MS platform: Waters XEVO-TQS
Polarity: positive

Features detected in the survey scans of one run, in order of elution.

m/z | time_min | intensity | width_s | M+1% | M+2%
831.311 | 4.69 | 1.1e7 | 13 | - | -
267.425 | 4.69 | 9.4e6 | 29 | - | -
570.234 | 4.71 | 9.3e6 | 16 | - | -
306.021 | 4.71 | 9.2e6 | 10 | - | -
709.957 | 4.73 | 1.0e7 | 47 | - | -
459.825 | 4.74 | 1.0e7 | 34 | - | -
305.701 | 4.76 | 1.0e7 | 30 | - | -
325.734 | 4.76 | 9.2e6 | 7 | - | -
269.730 | 4.78 | 1.2e7 | 28 | - | -
833.487 | 4.78 | 1.1e7 | 48 | - | -
799.820 | 4.78 | 1.0e7 | 31 | - | -
709.701 | 4.80 | 9.7e6 | 20 | - | -
144.600 | 4.80 | 8.9e6 | 12 | - | -
180.634 | 4.80 | 8.5e6 | 5 | - | -
269.410 | 4.82 | 1.0e7 | 16 | - | -
460.017 | 4.82 | 9.4e6 | 14 | - | -
833.679 | 4.85 | 1.2e7 | 26 | - | -
833.871 | 4.85 | 1.0e7 | 47 | - | -
833.615 | 4.85 | 9.9e6 | 26 | - | -
269.602 | 4.87 | 1.2e7 | 87 | - | -
799.564 | 4.87 | 1.0e7 | 97 | - | -
751.368 | 4.87 | 9.1e6 | 11 | - | -
800.460 | 4.87 | 8.9e6 | 8 | - | -
833.103 | 4.89 | 1.0e7 | 18 | - | -
710.085 | 4.90 | 1.1e7 | 36 | - | -
833.423 | 4.90 | 9.7e6 | 14 | - | -
306.084 | 4.90 | 9.3e6 | 5 | - | -
799.884 | 4.90 | 9.1e6 | 12 | - | -
144.856 | 4.90 | 8.6e6 | 10 | - | -
709.829 | 4.92 | 1.1e7 | 77 | - | -
686.595 | 4.94 | 1.2e7 | 90 | - | -
799.244 | 4.94 | 1.2e7 | 128 | - | -
799.948 | 4.94 | 9.3e6 | 12 | - | -
181.146 | 4.96 | 9.5e6 | 15 | - | -
459.889 | 4.96 | 9.1e6 | 8 | - | -
117.781 | 4.96 | 9.0e6 | 8 | - | -
833.743 | 4.97 | 1.1e7 | 34 | - | -
118.165 | 4.97 | 1.0e7 | 19 | - | -
578.042 | 4.99 | 9.9e6 | 12 | - | -
709.637 | 4.99 | 9.5e6 | 8 | - | -
334.759 | 5.01 | 1.2e7 | 11 | - | -
180.762 | 5.03 | 9.8e6 | 10 | - | -
269.602 | 5.04 | 9.1e6 | 6 | - | -
91.027 | 5.04 | 8.9e6 | 6 | - | -
799.372 | 5.06 | 1.2e7 | 119 | - | -
402.412 | 5.08 | 1.2e7 | 48 | - | -
799.500 | 5.08 | 1.1e7 | 64 | - | -
833.551 | 5.08 | 1.0e7 | 63 | - | -
833.103 | 5.08 | 9.6e6 | 19 | - | -
577.722 | 5.10 | 9.1e6 | 12 | - | -
622.078 | 5.10 | 8.6e6 | 10 | - | -
534.071 | 5.12 | 1.1e7 | 14 | - | -
117.909 | 5.12 | 1.0e7 | 24 | - | -
118.101 | 5.13 | 1.2e7 | 16 | - | -
334.951 | 5.13 | 9.4e6 | 4 | - | -
516.469 | 5.13 | 9.4e6 | 10 | - | -
577.786 | 5.15 | 1.0e7 | 14 | - | -
621.822 | 5.17 | 1.0e7 | 13 | - | -
621.758 | 5.17 | 9.9e6 | 13 | - | -
710.021 | 5.19 | 1.0e7 | 26 | - | -
799.180 | 5.20 | 1.2e7 | 152 | - | -
609.341 | 5.22 | 1.0e7 | 17 | - | -
326.566 | 5.22 | 8.8e6 | 7 | - | -
709.701 | 5.24 | 9.6e6 | 23 | - | -
799.948 | 5.24 | 9.5e6 | 13 | - | -
799.628 | 5.26 | 1.1e7 | 85 | - | -
489.971 | 5.26 | 9.1e6 | 8 | - | -
305.956 | 5.27 | 9.8e6 | 8 | - | -
306.276 | 5.27 | 9.4e6 | 8 | - | -
459.825 | 5.27 | 9.4e6 | 13 | - | -
622.206 | 5.27 | 9.1e6 | 5 | - | -
388.523 | 5.29 | 1.2e7 | 51 | - | -
401.708 | 5.29 | 1.2e7 | 98 | - | -
402.412 | 5.29 | 1.0e7 | 12 | - | -
610.173 | 5.31 | 1.1e7 | 30 | - | -
269.858 | 5.31 | 1.1e7 | 10 | - | -
533.687 | 5.31 | 1.0e7 | 13 | - | -
516.149 | 5.33 | 1.0e7 | 10 | - | -
621.950 | 5.33 | 9.8e6 | 23 | - | -
534.071 | 5.34 | 1.1e7 | 20 | - | -
833.359 | 5.34 | 1.0e7 | 25 | - | -
751.368 | 5.36 | 1.1e7 | 6 | - | -
799.820 | 5.36 | 9.1e6 | 6 | - | -
799.436 | 5.40 | 1.2e7 | 37 | - | -
709.765 | 5.40 | 1.1e7 | 52 | - | -
181.146 | 5.42 | 1.0e7 | 20 | - | -
268.449 | 5.42 | 1.0e7 | 8 | - | -
459.953 | 5.42 | 9.7e6 | 11 | - | -
577.658 | 5.42 | 9.0e6 | 8 | - | -
533.751 | 5.43 | 9.2e6 | 8 | - | -
334.695 | 5.47 | 1.2e7 | 50 | - | -
489.971 | 5.47 | 1.1e7 | 6 | - | -
799.756 | 5.47 | 1.1e7 | 40 | - | -
710.021 | 5.47 | 1.0e7 | 12 | - | -
833.743 | 5.47 | 1.0e7 | 15 | - | -
799.692 | 5.49 | 1.1e7 | 62 | - | -
578.298 | 5.49 | 1.1e7 | 14 | - | -
180.698 | 5.50 | 1.1e7 | 17 | - | -
180.634 | 5.50 | 9.9e6 | 8 | - | -
402.412 | 5.50 | 9.6e6 | 12 | - | -
516.149 | 5.52 | 1.0e7 | 14 | - | -
269.986 | 5.52 | 9.9e6 | 23 | - | -
751.496 | 5.52 | 9.1e6 | 11 | - | -
269.858 | 5.54 | 1.1e7 | 15 | - | -
334.759 | 5.54 | 1.1e7 | 23 | - | -
833.679 | 5.54 | 1.0e7 | 17 | - | -
610.685 | 5.54 | 8.5e6 | 12 | - | -
709.701 | 5.56 | 1.1e7 | 8 | - | -
516.021 | 5.56 | 1.1e7 | 10 | - | -
305.764 | 5.56 | 9.5e6 | 8 | - | -
751.816 | 5.56 | 9.0e6 | 8 | - | -
362.665 | 5.57 | 1.2e7 | 29 | - | -
180.762 | 5.57 | 1.1e7 | 36 | - | -
686.979 | 5.57 | 1.1e7 | 87 | - | -
686.915 | 5.59 | 1.2e7 | 218 | - | -
269.922 | 5.59 | 1.1e7 | 26 | - | -
833.487 | 5.61 | 1.1e7 | 13 | - | -
751.688 | 5.61 | 1.1e7 | 6 | - | -
832.975 | 5.63 | 1.2e7 | 39 | - | -
267.553 | 5.63 | 9.7e6 | 12 | - | -
686.659 | 5.64 | 1.3e7 | 249 | - | -
516.277 | 5.64 | 1.1e7 | 12 | - | -
621.694 | 5.66 | 9.2e6 | 10 | - | -
490.035 | 5.68 | 1.1e7 | 14 | - | -
516.405 | 5.68 | 9.4e6 | 14 | - | -
578.234 | 5.70 | 1.2e7 | 47 | - | -
534.263 | 5.72 | 9.7e6 | 7 | - | -
833.423 | 5.73 | 1.1e7 | 57 | - | -
609.341 | 5.73 | 9.6e6 | 11 | - | -
833.935 | 5.73 | 8.7e6 | 8 | - | -
710.021 | 5.75 | 1.0e7 | 15 | - | -
621.822 | 5.75 | 9.5e6 | 20 | - | -
578.170 | 5.77 | 1.2e7 | 76 | - | -
180.698 | 5.77 | 1.2e7 | 6 | - | -
515.893 | 5.77 | 1.1e7 | 4 | - | -
180.634 | 5.77 | 1.1e7 | 15 | - | -
489.779 | 5.79 | 9.9e6 | 17 | - | -
331.431 | 5.80 | 1.1e7 | 6 | - | -
162.009 | 5.80 | 9.6e6 | 12 | - | -
610.109 | 5.82 | 1.2e7 | 108 | - | -
362.665 | 5.82 | 1.2e7 | 14 | - | -
578.298 | 5.84 | 1.1e7 | 8 | - | -
621.758 | 5.84 | 1.0e7 | 33 | - | -
610.173 | 5.84 | 1.0e7 | 24 | - | -
621.886 | 5.86 | 1.2e7 | 60 | - | -
833.871 | 5.87 | 1.2e7 | 18 | - | -
269.986 | 5.87 | 1.0e7 | 6 | - | -
489.715 | 5.87 | 9.5e6 | 10 | - | -
710.085 | 5.89 | 1.1e7 | 58 | - | -
533.687 | 5.89 | 1.1e7 | 32 | - | -
489.843 | 5.89 | 1.1e7 | 22 | - | -
387.627 | 5.89 | 1.1e7 | 10 | - | -
761.737 | 5.89 | 9.4e6 | 7 | - | -
833.039 | 5.91 | 1.2e7 | 28 | - | -
117.717 | 5.91 | 1.1e7 | 42 | - | -
833.103 | 5.91 | 1.1e7 | 14 | - | -
833.807 | 5.91 | 1.1e7 | 35 | - | -
833.167 | 5.91 | 1.1e7 | 29 | - | -
799.116 | 5.93 | 1.2e7 | 164 | - | -
181.146 | 5.93 | 1.1e7 | 21 | - | -
833.487 | 5.93 | 1.1e7 | 10 | - | -
686.915 | 5.98 | 1.1e7 | 18 | - | -
686.595 | 6.00 | 1.2e7 | 68 | - | -
757.129 | 6.00 | 1.2e7 | 57 | - | -
799.756 | 6.00 | 9.1e6 | 7 | - | -
305.701 | 6.03 | 1.0e7 | 16 | - | -
666.049 | 6.03 | 1.0e7 | 17 | - | -
621.822 | 6.05 | 1.2e7 | 17 | - | -
515.893 | 6.05 | 1.2e7 | 16 | - | -
305.956 | 6.05 | 1.0e7 | 16 | - | -
490.163 | 6.07 | 1.0e7 | 29 | - | -
709.765 | 6.09 | 1.1e7 | 32 | - | -
533.623 | 6.09 | 9.7e6 | 7 | - | -
305.636 | 6.10 | 1.2e7 | 26 | - | -
798.220 | 6.10 | 1.2e7 | 112 | - | -
665.985 | 6.10 | 1.1e7 | 10 | - | -
761.417 | 6.10 | 9.9e6 | 7 | - | -
761.609 | 6.12 | 1.2e7 | 8 | - | -
761.225 | 6.17 | 1.2e7 | 109 | - | -
665.921 | 6.17 | 1.1e7 | 15 | - | -
269.858 | 6.19 | 9.7e6 | 7 | - | -
799.308 | 6.21 | 1.1e7 | 131 | - | -
622.270 | 6.21 | 1.0e7 | 7 | - | -
402.412 | 6.23 | 1.1e7 | 18 | - | -
334.695 | 6.24 | 1.1e7 | 15 | - | -
751.624 | 6.26 | 1.2e7 | 65 | - | -
752.008 | 6.26 | 1.2e7 | 149 | - | -
710.149 | 6.26 | 1.0e7 | 35 | - | -
401.708 | 6.28 | 1.2e7 | 34 | - | -
515.829 | 6.28 | 1.1e7 | 15 | - | -
622.206 | 6.30 | 1.3e7 | 56 | - | -
515.893 | 6.30 | 1.2e7 | 8 | - | -
833.167 | 6.30 | 1.2e7 | 10 | - | -
709.765 | 6.30 | 1.1e7 | 5 | - | -
833.615 | 6.30 | 1.1e7 | 48 | - | -
833.743 | 6.31 | 1.2e7 | 46 | - | -
833.039 | 6.31 | 1.2e7 | 15 | - | -
833.295 | 6.33 | 1.1e7 | 128 | - | -
710.021 | 6.35 | 1.2e7 | 8 | - | -
686.979 | 6.37 | 1.1e7 | 5 | - | -
305.636 | 6.42 | 1.2e7 | 67 | - | -
139.543 | 6.42 | 1.2e7 | 14 | - | -
181.146 | 6.42 | 1.1e7 | 26 | - | -
666.241 | 6.42 | 1.1e7 | 10 | - | -
325.734 | 6.42 | 1.0e7 | 11 | - | -
180.634 | 6.44 | 1.1e7 | 37 | - | -
490.227 | 6.46 | 1.2e7 | 17 | - | -
833.167 | 6.46 | 1.2e7 | 14 | - | -
686.915 | 6.46 | 1.1e7 | 55 | - | -
752.072 | 6.46 | 1.1e7 | 11 | - | -
761.353 | 6.47 | 1.1e7 | 42 | - | -
269.794 | 6.47 | 9.8e6 | 8 | - | -
761.289 | 6.49 | 1.1e7 | 51 | - | -
686.851 | 6.51 | 1.2e7 | 51 | - | -
610.109 | 6.51 | 1.1e7 | 19 | - | -
666.049 | 6.51 | 1.0e7 | 12 | - | -
799.180 | 6.51 | 9.3e6 | 6 | - | -
118.229 | 6.53 | 1.3e7 | 6 | - | -
516.341 | 6.53 | 9.6e6 | 17 | - | -
489.715 | 6.54 | 1.1e7 | 13 | - | -
388.523 | 6.56 | 9.7e6 | 15 | - | -
833.103 | 6.58 | 1.2e7 | 8 | - | -
833.679 | 6.60 | 1.1e7 | 11 | - | -
666.241 | 6.61 | 1.1e7 | 16 | - | -
402.348 | 6.63 | 1.2e7 | 42 | - | -
833.871 | 6.63 | 1.2e7 | 30 | - | -
665.729 | 6.63 | 1.1e7 | 15 | - | -
799.052 | 6.63 | 1.0e7 | 11 | - | -
798.220 | 6.67 | 1.2e7 | 40 | - | -
178.458 | 6.67 | 1.1e7 | 14 | - | -
621.630 | 6.67 | 1.0e7 | 8 | - | -
665.921 | 6.67 | 1.0e7 | 31 | - | -
490.227 | 6.67 | 1.0e7 | 11 | - | -
401.708 | 6.69 | 1.1e7 | 22 | - | -
686.595 | 6.72 | 1.1e7 | 42 | - | -
709.701 | 6.72 | 1.1e7 | 22 | - | -
334.695 | 6.74 | 1.2e7 | 20 | - | -
799.244 | 6.74 | 9.7e6 | 20 | - | -
833.487 | 6.74 | 9.2e6 | 5 | - | -
489.651 | 6.76 | 1.1e7 | 8 | - | -
761.289 | 6.76 | 1.1e7 | 7 | - | -
268.385 | 6.77 | 1.2e7 | 78 | - | -
666.177 | 6.79 | 1.2e7 | 6 | - | -
622.270 | 6.79 | 1.1e7 | 24 | - | -
269.922 | 6.79 | 1.0e7 | 11 | - | -
610.109 | 6.81 | 1.2e7 | 8 | - | -
178.458 | 6.86 | 1.1e7 | 26 | - | -
799.052 | 6.86 | 1.0e7 | 14 | - | -
798.156 | 6.88 | 1.1e7 | 6 | - | -
161.881 | 6.88 | 1.0e7 | 15 | - | -
162.073 | 6.88 | 9.7e6 | 16 | - | -
798.092 | 6.88 | 9.5e6 | 8 | - | -
533.559 | 6.90 | 1.0e7 | 20 | - | -
326.502 | 6.91 | 1.2e7 | 64 | - | -
161.689 | 6.91 | 1.0e7 | 11 | - | -
180.570 | 6.93 | 1.2e7 | 39 | - | -
798.988 | 6.93 | 1.0e7 | 6 | - | -
761.225 | 6.95 | 1.1e7 | 24 | - | -
754.184 | 6.99 | 9.3e6 | 13 | - | -
305.701 | 6.99 | 9.2e6 | 8 | - | -
610.045 | 7.02 | 1.1e7 | 25 | - | -
609.917 | 7.04 | 1.1e7 | 44 | - | -
622.398 | 7.04 | 9.6e6 | 7 | - | -
798.156 | 7.06 | 1.0e7 | 8 | - | -
534.391 | 7.07 | 9.9e6 | 16 | - | -
752.072 | 7.11 | 1.0e7 | 36 | - | -
180.506 | 7.13 | 9.9e6 | 12 | - | -
446.192 | 7.13 | 8.8e6 | 8 | - | -
162.009 | 7.18 | 1.1e7 | 18 | - | -
665.601 | 7.18 | 1.0e7 | 13 | - | -
798.028 | 7.18 | 9.8e6 | 16 | - | -
161.689 | 7.20 | 1.1e7 | 5 | - | -
401.708 | 7.21 | 9.6e6 | 14 | - | -
686.403 | 7.21 | 9.3e6 | 6 | - | -
761.289 | 7.23 | 1.0e7 | 8 | - | -
709.573 | 7.23 | 9.7e6 | 10 | - | -
515.765 | 7.23 | 9.6e6 | 11 | - | -
161.753 | 7.25 | 1.1e7 | 22 | - | -
621.566 | 7.27 | 1.1e7 | 26 | - | -
609.981 | 7.27 | 1.0e7 | 17 | - | -
609.853 | 7.27 | 9.9e6 | 28 | - | -
798.092 | 7.27 | 9.3e6 | 10 | - | -
754.248 | 7.30 | 9.5e6 | 7 | - | -
609.469 | 7.32 | 9.8e6 | 7 | - | -
161.817 | 7.37 | 1.1e7 | 26 | - | -
334.695 | 7.37 | 1.0e7 | 14 | - | -
161.881 | 7.39 | 1.2e7 | 116 | - | -
268.385 | 7.39 | 1.1e7 | 23 | - | -
162.137 | 7.39 | 1.0e7 | 20 | - | -
666.369 | 7.39 | 9.6e6 | 7 | - | -
752.136 | 7.41 | 9.9e6 | 17 | - | -
797.900 | 7.43 | 9.1e6 | 6 | - | -
445.744 | 7.44 | 1.1e7 | 12 | - | -
609.725 | 7.44 | 1.0e7 | 13 | - | -
578.426 | 7.44 | 9.7e6 | 11 | - | -
446.256 | 7.46 | 9.9e6 | 11 | - | -
798.028 | 7.48 | 9.6e6 | 11 | - | -
622.398 | 7.50 | 1.1e7 | 104 | - | -
798.092 | 7.50 | 1.1e7 | 99 | - | -
753.608 | 7.50 | 8.6e6 | 8 | - | -
797.964 | 7.51 | 1.1e7 | 11 | - | -
686.275 | 7.51 | 1.0e7 | 19 | - | -
252.768 | 7.53 | 1.0e7 | 10 | - | -
798.156 | 7.53 | 9.5e6 | 22 | - | -
798.220 | 7.53 | 9.5e6 | 14 | - | -
252.704 | 7.53 | 9.3e6 | 6 | - | -
610.045 | 7.53 | 9.0e6 | 10 | - | -
117.589 | 7.57 | 1.3e7 | 108 | - | -
754.312 | 7.57 | 8.7e6 | 7 | - | -
621.566 | 7.58 | 1.1e7 | 14 | - | -
331.431 | 7.58 | 1.0e7 | 8 | - | -
401.644 | 7.60 | 9.9e6 | 10 | - | -
162.073 | 7.62 | 1.2e7 | 42 | - | -
180.890 | 7.62 | 1.1e7 | 91 | - | -
180.634 | 7.64 | 1.0e7 | 7 | - | -
149.656 | 7.64 | 1.0e7 | 10 | - | -
267.617 | 7.64 | 9.4e6 | 11 | - | -
180.698 | 7.66 | 1.1e7 | 86 | - | -
161.561 | 7.66 | 1.0e7 | 5 | - | -
161.817 | 7.67 | 1.2e7 | 92 | - | -
161.625 | 7.67 | 1.1e7 | 17 | - | -
180.570 | 7.67 | 8.9e6 | 5 | - | -
665.537 | 7.67 | 8.4e6 | 12 | - | -
797.836 | 7.69 | 1.1e7 | 17 | - | -
180.762 | 7.69 | 1.1e7 | 30 | - | -
250.784 | 7.69 | 9.4e6 | 8 | - | -
401.772 | 7.71 | 1.2e7 | 134 | - | -
181.082 | 7.71 | 1.1e7 | 52 | - | -
181.146 | 7.71 | 1.0e7 | 17 | - | -
181.018 | 7.73 | 1.1e7 | 88 | - | -
402.348 | 7.73 | 1.1e7 | 34 | - | -
358.185 | 7.73 | 9.5e6 | 8 | - | -
753.736 | 7.74 | 1.2e7 | 98 | - | -
250.656 | 7.74 | 9.7e6 | 10 | - | -
161.689 | 7.76 | 1.1e7 | 47 | - | -
666.369 | 7.76 | 1.1e7 | 35 | - | -
489.523 | 7.76 | 1.0e7 | 18 | - | -
139.543 | 7.76 | 9.8e6 | 6 | - | -
161.561 | 7.76 | 9.6e6 | 10 | - | -
250.720 | 7.78 | 1.1e7 | 76 | - | -
797.964 | 7.78 | 1.0e7 | 83 | - | -
180.826 | 7.80 | 1.2e7 | 95 | - | -
686.211 | 7.80 | 9.5e6 | 13 | - | -
797.900 | 7.83 | 9.4e6 | 6 | - | -
490.355 | 7.85 | 1.1e7 | 94 | - | -
752.072 | 7.85 | 1.0e7 | 55 | - | -
149.592 | 7.85 | 9.6e6 | 13 | - | -
250.976 | 7.85 | 8.9e6 | 7 | - | -
252.640 | 7.87 | 9.5e6 | 25 | - | -
180.634 | 7.88 | 1.0e7 | 8 | - | -
144.792 | 7.88 | 9.5e6 | 13 | - | -
267.617 | 7.90 | 9.8e6 | 6 | - | -
252.768 | 7.92 | 9.4e6 | 50 | - | -
665.537 | 7.92 | 9.4e6 | 14 | - | -
326.502 | 7.94 | 9.1e6 | 12 | - | -
445.616 | 7.96 | 9.0e6 | 7 | - | -
252.960 | 7.96 | 9.0e6 | 7 | - | -
331.431 | 7.97 | 1.1e7 | 16 | - | -
609.597 | 7.97 | 9.3e6 | 7 | - | -
609.853 | 7.97 | 8.8e6 | 11 | - | -
250.912 | 7.99 | 9.1e6 | 56 | - | -
666.305 | 8.03 | 1.2e7 | 128 | - | -
710.469 | 8.03 | 1.0e7 | 11 | - | -
145.048 | 8.03 | 9.2e6 | 11 | - | -
144.920 | 8.03 | 8.7e6 | 36 | - | -
797.836 | 8.06 | 8.6e6 | 5 | - | -
709.637 | 8.10 | 1.2e7 | 134 | - | -
798.220 | 8.11 | 9.8e6 | 18 | - | -
162.009 | 8.13 | 1.1e7 | 108 | - | -
798.028 | 8.13 | 9.9e6 | 63 | - | -
139.607 | 8.13 | 9.9e6 | 6 | - | -
181.146 | 8.15 | 1.0e7 | 17 | - | -
250.848 | 8.15 | 9.9e6 | 60 | - | -
268.257 | 8.15 | 8.6e6 | 11 | - | -
161.625 | 8.17 | 1.0e7 | 14 | - | -
609.917 | 8.17 | 9.2e6 | 17 | - | -
445.680 | 8.20 | 1.1e7 | 75 | - | -
754.248 | 8.22 | 1.2e7 | 104 | - | -
144.856 | 8.22 | 8.9e6 | 57 | - | -
180.634 | 8.24 | 9.7e6 | 59 | - | -
533.495 | 8.24 | 8.4e6 | 22 | - | -
144.728 | 8.24 | 8.3e6 | 36 | - | -
325.862 | 8.26 | 9.3e6 | 13 | - | -
710.469 | 8.26 | 9.0e6 | 21 | - | -
144.792 | 8.26 | 8.8e6 | 24 | - | -
325.926 | 8.27 | 9.8e6 | 26 | - | -
250.592 | 8.27 | 9.6e6 | 25 | - | -
754.440 | 8.29 | 9.3e6 | 17 | - | -
750.216 | 8.29 | 8.5e6 | 12 | - | -
240.479 | 8.29 | 7.8e6 | 7 | - | -
754.312 | 8.31 | 1.1e7 | 73 | - | -
252.896 | 8.31 | 1.0e7 | 18 | - | -
490.419 | 8.31 | 8.2e6 | 8 | - | -
753.800 | 8.33 | 1.2e7 | 119 | - | -
402.348 | 8.33 | 9.8e6 | 7 | - | -
250.656 | 8.33 | 9.7e6 | 39 | - | -
622.526 | 8.33 | 8.3e6 | 8 | - | -
150.296 | 8.34 | 1.0e7 | 66 | - | -
162.073 | 8.38 | 1.2e7 | 63 | - | -
162.137 | 8.38 | 1.0e7 | 55 | - | -
